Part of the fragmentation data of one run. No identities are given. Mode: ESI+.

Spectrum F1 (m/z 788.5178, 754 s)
strong (>30%): 441.2531 506.2950 745.5140
medium (5-30%): 327.2210 442.2400 463.1870 484.3051 507.3400 603.5870 744.7010 746.0261 746.5441 771.5900

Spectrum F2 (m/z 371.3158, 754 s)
strong (>30%): 101.0770 129.0770 147.0260
medium (5-30%): 111.0451 259.0810 284.9670 355.0901
weak (<5%): 72.9990

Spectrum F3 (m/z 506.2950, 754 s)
strong (>30%): 124.9380 167.9660 226.0410 463.2670
medium (5-30%): 183.0310 198.9320 464.2921
weak (<5%): 168.8481 185.9611 223.8790

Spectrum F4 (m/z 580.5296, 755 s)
strong (>30%): 262.2061 544.5130 562.4380
medium (5-30%): 89.0271 133.1100 248.1340 263.0470 280.2630 300.3590 344.1560 359.9170 544.8931 563.3310 571.9430

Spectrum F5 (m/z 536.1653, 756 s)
strong (>30%): 281.0760 298.9440 502.9821
medium (5-30%): 149.0111 223.0230 345.0130 359.2050 414.9380 415.4380 519.2370
weak (<5%): 174.9491 189.9900 220.9900

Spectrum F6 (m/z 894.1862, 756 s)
strong (>30%): 355.0500 594.9800 683.0630
medium (5-30%): 149.0400 167.1970 221.0961 280.9850 400.9880 415.0460 418.9181 460.9741 475.0890 535.0540 771.1580

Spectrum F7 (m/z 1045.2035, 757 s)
strong (>30%): 220.9290 731.1460 818.9030
medium (5-30%): 149.0080 440.9590 537.0440 596.1190 656.8750 684.0320 706.7080 729.3010 730.8400 744.9820 908.0140

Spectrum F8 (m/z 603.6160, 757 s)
strong (>30%): 81.0690 83.1090 95.1291 109.1000 111.1280 121.1180
medium (5-30%): 78.9470 82.0900 107.1460 119.0500 133.1400 147.0870 149.0130 175.1380

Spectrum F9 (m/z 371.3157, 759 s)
strong (>30%): 111.0420 129.0201 147.1030
medium (5-30%): 71.1000 101.0511 101.9320 259.1150 268.9661 285.0641 354.9821
weak (<5%): 199.2500 207.0700 248.1100 354.1500

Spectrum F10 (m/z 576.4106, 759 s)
strong (>30%): 133.0731 233.0671 277.2841 447.2610 559.2870 559.6451
medium (5-30%): 88.9830 121.0510 176.9570 209.2100 304.8110 321.1781 359.2480 415.2230

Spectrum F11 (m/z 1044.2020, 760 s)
strong (>30%): 535.0370 594.9650 654.9180 728.9220
medium (5-30%): 148.9941 166.9350 298.9550 344.7340 474.8000 669.0500 683.0201 742.9780 817.1880 830.9330

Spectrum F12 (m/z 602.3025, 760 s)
strong (>30%): 355.0720 371.0540
medium (5-30%): 222.9240 284.9791 356.3780 367.1200 375.2160
weak (<5%): 234.9110 263.1690 299.3480 311.7960 373.4300 446.5041 488.8921

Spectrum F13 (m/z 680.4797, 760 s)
strong (>30%): 495.1631 551.2950 607.4130 663.4710
medium (5-30%): 495.5350 551.7510 608.1071 641.8590 662.9470 664.2921
weak (<5%): 117.1400 204.9120 408.9720 609.9580

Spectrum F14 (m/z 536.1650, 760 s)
strong (>30%): 281.0450 299.0400
medium (5-30%): 148.9371 297.1830 340.8730 344.6670 358.2921 358.9351 414.9000 415.2471 503.0960 519.0590 519.3610
weak (<5%): 492.0510

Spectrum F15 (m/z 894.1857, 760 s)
strong (>30%): 281.0731 355.1060 415.0181 418.9230 488.9720
medium (5-30%): 358.7590 401.2980 475.0100 505.0080 553.1551 563.0790 595.0750 608.9650 683.1910

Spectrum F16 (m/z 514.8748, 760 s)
strong (>30%): 242.8551
medium (5-30%): 90.9870 106.9310 133.0700 134.0050 140.0160 174.9771 177.0520 226.9891 308.3480 327.3200 328.3930 433.6620
weak (<5%): 269.2650

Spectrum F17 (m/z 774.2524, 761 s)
strong (>30%): 355.0230 371.1281
medium (5-30%): 149.0340 223.1460 281.1021 284.9240 299.0870 341.0170 359.0550 429.0740 445.0750 604.5480
weak (<5%): 297.1240 605.5500

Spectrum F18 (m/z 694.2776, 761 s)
strong (>30%): 291.0860 340.8851 423.1530 439.0060
medium (5-30%): 219.0330 226.9500 282.9010 284.9060 349.1750 367.1541 371.0810 439.3730 497.1270 513.4830

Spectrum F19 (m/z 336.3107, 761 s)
strong (>30%): 151.0680
medium (5-30%): 88.8910 90.9621 122.8950 159.8460 208.0640 278.7610 279.9061 299.9240
weak (<5%): 59.9880 133.0660 163.1150

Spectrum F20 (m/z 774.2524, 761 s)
strong (>30%): 355.0699 371.1012 429.0887 445.1198
medium (5-30%): 223.0635 297.0821 299.0616 359.0283 387.1323
weak (<5%): 147.1066 373.0800 519.1373 604.5378 605.5399

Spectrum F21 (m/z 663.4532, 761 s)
strong (>30%): 495.2391 551.3160 607.4451
medium (5-30%): 314.8720 322.6980 382.0030 383.1780 417.0921 439.2271 495.6510 496.1500 607.8781
weak (<5%): 208.9310 601.0020

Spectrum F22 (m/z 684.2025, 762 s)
strong (>30%): 354.9800 358.9140 429.1060
medium (5-30%): 128.9920 176.9330 221.2201 239.1031 285.1710 301.2790 340.9230 371.0530 412.0240 611.3900 631.6670

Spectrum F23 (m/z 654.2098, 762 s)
strong (>30%): 298.9760 355.0301
medium (5-30%): 223.0700 280.9691 285.0350 296.9550 297.3160 415.1701
weak (<5%): 221.0100 354.2010 373.3120 522.1490 577.5020 578.7140

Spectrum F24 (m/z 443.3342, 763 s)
strong (>30%): 315.1830 427.2720
medium (5-30%): 85.0020 89.0661 123.8380 132.9520 165.0320 177.1540 203.1410 208.9760 269.2390 316.1930
weak (<5%): 121.0740 139.0850

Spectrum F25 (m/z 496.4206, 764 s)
strong (>30%): 89.1170 133.0880 283.1350
medium (5-30%): 85.0010 147.0480 177.1310 229.2520 239.0860 240.1400 271.0500 300.9470 361.0960 455.4030 479.5470

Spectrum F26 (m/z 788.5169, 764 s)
strong (>30%): 183.9740 185.1500
medium (5-30%): 174.9900 186.2321 226.8990 354.9631 359.0020 429.1190 431.0580 462.2890 548.2240 583.7160 603.5660 683.2510

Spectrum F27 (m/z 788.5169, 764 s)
strong (>30%): 439.2420 504.2560 508.2541 603.5930 745.5600 771.6020
medium (5-30%): 357.1440 441.3021 443.2971 461.3661 505.5230 506.1570 584.8730 720.8710

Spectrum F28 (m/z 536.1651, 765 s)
strong (>30%): 280.9891 298.9211 359.1540 415.0951
medium (5-30%): 149.0481 221.1371 301.2540 310.7940 312.3491 344.8971 400.2000 502.9931 503.3030 519.0060

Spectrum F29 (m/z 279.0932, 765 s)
strong (>30%): 148.9580 219.0820 223.1180 250.9881
medium (5-30%): 56.9890 57.9550 87.0030 158.8570 163.9330 173.0710 179.0720 195.1250 201.0740 213.7480

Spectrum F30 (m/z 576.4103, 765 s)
strong (>30%): 559.2631 576.4100
medium (5-30%): 89.0690 133.0711 147.0100 177.0560 233.2070 244.9380 277.1610 312.0720 334.3450 364.7660 447.5330 559.5800

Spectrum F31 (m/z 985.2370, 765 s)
strong (>30%): 166.8950 221.0641 225.1311 298.9320 301.0130 460.9480 536.8271 614.0240 670.0470 670.9460 758.9980 847.1510
medium (5-30%): 612.6050 758.0870

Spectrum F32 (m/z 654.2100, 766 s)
strong (>30%): 355.0861
medium (5-30%): 223.0680 281.1650 297.2090 298.9151
weak (<5%): 281.7381 284.8430 372.8410 418.8750

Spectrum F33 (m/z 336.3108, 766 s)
strong (>30%): 151.0990
medium (5-30%): 88.9420 170.9880 275.9810 296.9880 327.7220
weak (<5%): 80.8700

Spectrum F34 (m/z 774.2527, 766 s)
strong (>30%): 355.0710 371.1700
medium (5-30%): 223.0940 281.0301 285.0410 297.1381 299.0781 341.0470 358.9991 429.1201 445.1490
weak (<5%): 149.0010 224.9980 370.7491

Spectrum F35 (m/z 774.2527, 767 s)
strong (>30%): 267.0050 281.1040 341.0690 355.0891 371.1341 429.0930 445.0990
medium (5-30%): 250.9621 297.0700 325.0490 503.0981 519.0910 577.1270 667.1110

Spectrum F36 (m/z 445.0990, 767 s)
strong (>30%): 72.9931 149.0150 324.9540 340.9781
medium (5-30%): 147.1100 207.0780 224.9890 358.8951
weak (<5%): 91.0640

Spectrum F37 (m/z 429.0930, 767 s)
strong (>30%): 72.9540 149.0130 341.0041
medium (5-30%): 147.0681 324.8170 325.1860 341.9090 358.9290
weak (<5%): 91.0770 225.0190 326.0340

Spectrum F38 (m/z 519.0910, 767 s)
strong (>30%): 148.9850 281.0290
medium (5-30%): 72.9690 147.0530 207.2170 221.0330 281.9290 299.0400 300.0051 326.9830 341.0361 345.0100
weak (<5%): 324.7830

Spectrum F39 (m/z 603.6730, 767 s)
strong (>30%): 80.9540 83.0260 85.0741 95.0940 97.1300 109.1240 123.1140
medium (5-30%): 93.0310 107.0940 111.0840 121.1370 135.1780 137.1500 149.0341

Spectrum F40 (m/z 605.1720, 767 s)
strong (>30%): 81.0740 93.0430 95.1270
medium (5-30%): 79.0690 79.9711 97.0700 105.1280 107.1131 110.1260 111.1440 121.1040 123.0890 135.0580 135.9810

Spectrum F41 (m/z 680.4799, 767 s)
strong (>30%): 551.4110 607.4780 663.5071
medium (5-30%): 495.2921 664.0070 664.3331
weak (<5%): 381.1421 439.4390 607.0900

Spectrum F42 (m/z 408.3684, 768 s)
strong (>30%): 88.9720 195.0920 391.3010
medium (5-30%): 120.9671 165.2150 176.9270 179.1451 182.9190 214.2230 223.2331 250.1660 310.0840 315.1570 389.9920

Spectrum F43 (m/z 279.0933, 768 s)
strong (>30%): 148.9500 195.0910 219.0850 223.0820 250.8841
medium (5-30%): 86.9450 153.8881 172.9230 191.0320 205.1430 243.1150

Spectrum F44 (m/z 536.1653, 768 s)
strong (>30%): 149.0000 281.0110 299.0421 414.9840 503.0350
medium (5-30%): 166.9430 221.1990 290.0431 297.0881 400.0210 491.4361 494.2380 519.2570
weak (<5%): 235.2920

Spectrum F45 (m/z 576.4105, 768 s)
strong (>30%): 133.0110 277.1671 559.4070
medium (5-30%): 89.0361 165.0211 177.0110 195.1790 211.0500 233.1530 304.9910 383.2110 499.5020 507.4590 559.9120

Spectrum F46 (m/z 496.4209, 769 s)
strong (>30%): 176.9920 283.1330
medium (5-30%): 89.0480 105.0470 133.1680 216.9130 234.9700 288.9450 396.2650 479.5750

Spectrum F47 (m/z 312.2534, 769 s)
strong (>30%): 183.1100
medium (5-30%): 89.0750 90.9530 98.9460 103.0310 107.9581 120.9920 165.0660 295.0020
weak (<5%): 93.0351 95.0860 217.2460 218.9110

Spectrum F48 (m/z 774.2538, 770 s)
strong (>30%): 355.1130 371.1510
medium (5-30%): 223.0891 281.0870 284.9871 297.1501 299.0120 341.0240 358.9760 429.1460 445.1660
weak (<5%): 149.0361 221.0771 225.0530

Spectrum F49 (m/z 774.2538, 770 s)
strong (>30%): 281.0240 341.0680 355.0740 371.1480 429.1440 445.1630
medium (5-30%): 251.0080 266.9820 297.1170 324.9940 503.1421 519.1710 577.0740 667.2040

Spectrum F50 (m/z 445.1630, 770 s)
strong (>30%): 73.0350 149.0031 325.0561 341.0570
medium (5-30%): 91.0900 147.0560 207.0560 224.9520 359.0020
weak (<5%): 221.1340 324.6890

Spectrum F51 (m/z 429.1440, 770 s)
strong (>30%): 73.0390 149.1091 325.0031 341.0200
medium (5-30%): 90.9411 146.9901 206.9730 225.0920 326.0010 341.9200 358.6650 359.0490
weak (<5%): 74.0820 360.0590

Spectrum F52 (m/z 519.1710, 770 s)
strong (>30%): 148.9690 281.0880 299.0040
medium (5-30%): 72.9040 146.9501 206.9900 221.1680 282.0520 299.9841 326.9290 327.6970 341.0840 344.9630
weak (<5%): 280.7770

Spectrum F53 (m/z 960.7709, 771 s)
strong (>30%): 309.3020
medium (5-30%): 234.9470 335.3090 353.0690 552.3491 748.8680
weak (<5%): 121.0750

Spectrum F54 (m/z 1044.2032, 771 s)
strong (>30%): 149.0790 238.9061 358.9810 535.0021 609.1080 668.8170 682.9750 728.9791 743.0710 817.0970 831.0330 905.1171
medium (5-30%): 594.7740 757.1780

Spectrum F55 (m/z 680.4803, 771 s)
strong (>30%): 495.3441 551.4180 607.4091 663.4600
medium (5-30%): 663.9280
weak (<5%): 439.1790 607.9250

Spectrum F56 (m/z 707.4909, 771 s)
strong (>30%): 639.5300
medium (5-30%): 539.6750 571.2520 607.4871 639.9811 663.4840
weak (<5%): 218.9240 227.8480 380.3640 551.3580

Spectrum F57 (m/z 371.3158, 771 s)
strong (>30%): 111.0311 129.0121 147.0181
medium (5-30%): 91.0180 101.0851 241.1260 285.0660
weak (<5%): 71.0840 73.0310 259.0550 284.7390

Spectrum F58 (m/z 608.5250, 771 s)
strong (>30%): 313.3130 335.3381 573.5580
medium (5-30%): 89.0451 135.0940 200.9241 243.1840 261.0550 317.1780 336.1090 369.0461 449.7600 574.4431 591.6721

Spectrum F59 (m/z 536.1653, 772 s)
strong (>30%): 281.2320 299.0851 415.0781 503.1730
medium (5-30%): 89.0270 121.1070 221.1901 223.1210 227.0000 246.9091 297.0830 341.0720 344.9400 519.2070

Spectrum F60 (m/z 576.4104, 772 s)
strong (>30%): 133.0031 195.1571 233.1691 277.1611 304.9710 559.5110
medium (5-30%): 104.8820 189.0401 255.0311 359.1220 447.1660 489.4260 549.1230 559.0460

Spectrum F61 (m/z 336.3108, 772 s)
strong (>30%): 89.1050 151.0720
medium (5-30%): 71.0110 159.0820 319.3791
weak (<5%): 81.1170 83.0311 291.0811 300.7120

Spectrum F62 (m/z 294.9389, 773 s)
strong (>30%): 90.9921 158.9240
medium (5-30%): 172.0870 226.8660
weak (<5%): 166.0971 207.1701

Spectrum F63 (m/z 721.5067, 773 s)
strong (>30%): 226.1450 286.1550 315.6630 331.0160 357.1780 364.1210 369.8940 405.9990 406.4030 428.9640 452.4790 563.1980 592.5070

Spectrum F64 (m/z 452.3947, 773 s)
strong (>30%): 239.0630
medium (5-30%): 85.0010 88.9650 155.1271 165.1240 177.1950 180.8060 227.1191 248.9200 317.1410 359.3190 379.3070 434.4460 435.8360

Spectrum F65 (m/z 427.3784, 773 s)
strong (>30%): 71.0700 110.8990 203.0080 269.1930 290.8060
medium (5-30%): 121.1320 251.2361 334.9480 381.7000 409.7150

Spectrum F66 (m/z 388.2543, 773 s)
strong (>30%): 89.0760 110.9650 129.0840 132.9861 146.9911 259.1711 371.2580
medium (5-30%): 70.9750 115.0150 164.0610 177.0090 189.1521 251.9230 346.0640

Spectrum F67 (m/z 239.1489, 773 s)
strong (>30%): 89.0900 133.0290
medium (5-30%): 105.0151 123.0360 164.1990 171.0630 177.1520 179.0110 195.0880 237.2780
weak (<5%): 91.0200 149.8950 221.0971 222.0570

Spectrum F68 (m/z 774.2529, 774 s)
strong (>30%): 355.0280 371.2040
medium (5-30%): 148.9820 184.0810 223.0280 281.0560 285.0310 297.1890 299.0430 341.0090 341.3941 359.0150 429.0720 445.1710

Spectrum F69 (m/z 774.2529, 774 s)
strong (>30%): 266.9970 281.0481 341.0530 355.0450 371.0760 429.0150 445.0740
medium (5-30%): 297.0551 324.9680 503.1140 519.1540 577.1210 593.1630 667.1610

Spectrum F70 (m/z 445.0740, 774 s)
strong (>30%): 72.9820 147.0360 149.0141 324.9340 341.0710
medium (5-30%): 91.0520 207.0240 281.1030
weak (<5%): 224.9200

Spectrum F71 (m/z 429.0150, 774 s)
strong (>30%): 73.1010 149.0640 341.0360
medium (5-30%): 91.1160 147.1781 324.8260 325.1510 358.7040 359.1391
weak (<5%): 224.9840

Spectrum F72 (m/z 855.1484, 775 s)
strong (>30%): 224.9691 226.8050 291.2550 355.0430 379.0020 446.8270 559.8240 718.5240
medium (5-30%): 244.9380 305.8370 427.3610 461.8311 627.7090 808.6120

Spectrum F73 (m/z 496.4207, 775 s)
strong (>30%): 88.9840 133.0630 177.0541 283.1830
medium (5-30%): 72.9751 136.9730 250.1000 271.0451 296.1130 392.7960 452.0780 479.3400
weak (<5%): 443.3120 451.4600

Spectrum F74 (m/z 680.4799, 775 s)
strong (>30%): 495.2470 551.4000 607.4810 663.4581
medium (5-30%): 663.9870
weak (<5%): 496.4531 608.1771

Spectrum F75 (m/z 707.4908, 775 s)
strong (>30%): 551.4321 639.6610 663.6381
medium (5-30%): 361.3910 371.2010 378.2790 491.5500 495.4600 525.8590 607.3571 608.3830
weak (<5%): 225.0970 608.7820 664.2120

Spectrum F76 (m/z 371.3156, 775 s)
strong (>30%): 111.0661 129.0630 147.0750
medium (5-30%): 101.0620 285.2130 310.9691 355.0890
weak (<5%): 73.0151 259.2150 276.2280 326.2730

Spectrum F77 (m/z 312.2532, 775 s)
strong (>30%): 183.0971
medium (5-30%): 89.0780 107.9880 120.9330 125.1460 133.1030 136.1671 145.1221 165.1860 199.8480 209.2680 211.1290 267.1350
weak (<5%): 295.3240

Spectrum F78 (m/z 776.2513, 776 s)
strong (>30%): 299.0280 355.0860 356.1480 356.7541 357.1000 359.0970 361.0970 371.0200 429.9340
medium (5-30%): 177.1171 184.0240 372.9540 447.4630 572.8990

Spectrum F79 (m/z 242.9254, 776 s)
strong (>30%): 106.9771 177.8950
medium (5-30%): 101.9630 113.0530 113.8500 121.1091 137.1420 155.9790 159.9390 165.0810 200.8491 207.2340 226.0140
weak (<5%): 83.0070

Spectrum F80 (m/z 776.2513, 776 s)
strong (>30%): 267.0360 341.0441 355.1860 356.9680 371.0471 373.0920 431.0630 445.1981 446.0600 447.1360 655.4420 669.2311 741.5100 759.5140

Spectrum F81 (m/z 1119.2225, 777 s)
strong (>30%): 221.0581 280.9250 361.1060 595.9220 685.0630 730.9061 742.9720 743.9830 744.9431 804.9330 906.9970 995.1451
medium (5-30%): 594.8851 905.1840

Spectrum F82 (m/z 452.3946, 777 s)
strong (>30%): 133.1520 239.0871
medium (5-30%): 71.0300 88.9190 127.0770 162.9800 177.0100 201.1360 238.7550 239.8180 248.8960 317.2240 435.2080 435.7290

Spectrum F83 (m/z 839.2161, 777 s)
strong (>30%): 149.0360 184.0460 223.0631 226.9361 239.0600 362.7591 430.8580 537.8150
medium (5-30%): 498.9220 552.0050 566.8710 702.2790 716.0630 717.4230

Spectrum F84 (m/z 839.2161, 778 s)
strong (>30%): 566.8080 702.8900 770.8231 822.2181
medium (5-30%): 430.9510 498.8990 634.9360 702.1570 714.1540 716.1580 732.1550 790.2191 804.1740
weak (<5%): 731.1960

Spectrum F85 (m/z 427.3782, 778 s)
strong (>30%): 124.8480 185.1080 202.9931 204.0360 223.0320
medium (5-30%): 71.0150 84.9410 111.0310 128.9960 147.1930 205.2150 211.0320 239.0941 324.7410

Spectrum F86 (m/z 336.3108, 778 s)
strong (>30%): 88.9870 151.0260
medium (5-30%): 80.9780 96.8961 111.0200 153.1140 319.0820

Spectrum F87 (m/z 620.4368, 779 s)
strong (>30%): 277.2650 603.5300 620.4430
medium (5-30%): 87.0040 121.0140 132.9910 164.8970 277.7270 288.7640 289.0780 369.7870 478.7550 502.3050 567.6500

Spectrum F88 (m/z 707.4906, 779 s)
strong (>30%): 551.2820 639.4221 639.7610 663.5410
medium (5-30%): 377.6680 434.0580 552.1041 592.6010 607.9260 640.1860

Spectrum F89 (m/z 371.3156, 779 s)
strong (>30%): 110.9961 129.1140 147.0310
medium (5-30%): 71.0010 100.9941 259.0890 268.2631 285.0310 355.0481
weak (<5%): 91.0291 132.9780 268.8410 269.2490 324.9750

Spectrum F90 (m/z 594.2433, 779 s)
strong (>30%): 295.1030 355.0570 371.0751
medium (5-30%): 221.1000 222.8480 223.1600 225.0020 239.1420 281.0251 284.8481 297.0000 355.7650 358.8710 429.0101

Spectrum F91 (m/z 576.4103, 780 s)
strong (>30%): 121.0391 221.0640 239.1100 277.3110 300.2331 304.7640 305.0871 318.0700 356.7050 429.5210 440.9720 447.1160 463.5090 559.4111

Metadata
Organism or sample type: Komagataella phaffii
MS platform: Orbitrap ID-X
Study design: Lipidomics of the yeast Komagataella phaffii by reverse-phase LC-MS/MS and MSn on an Orbitrap ID-X. The data set serves lipid annotation using MS3 fragmentation; no experimental groups are compared.
Material: yeast cells
Method: reverse phase, positive mode, MSn (MS3) on Orbitrap ID-X
Study: Komagataella phaffii lipids RP IDX
MassIVE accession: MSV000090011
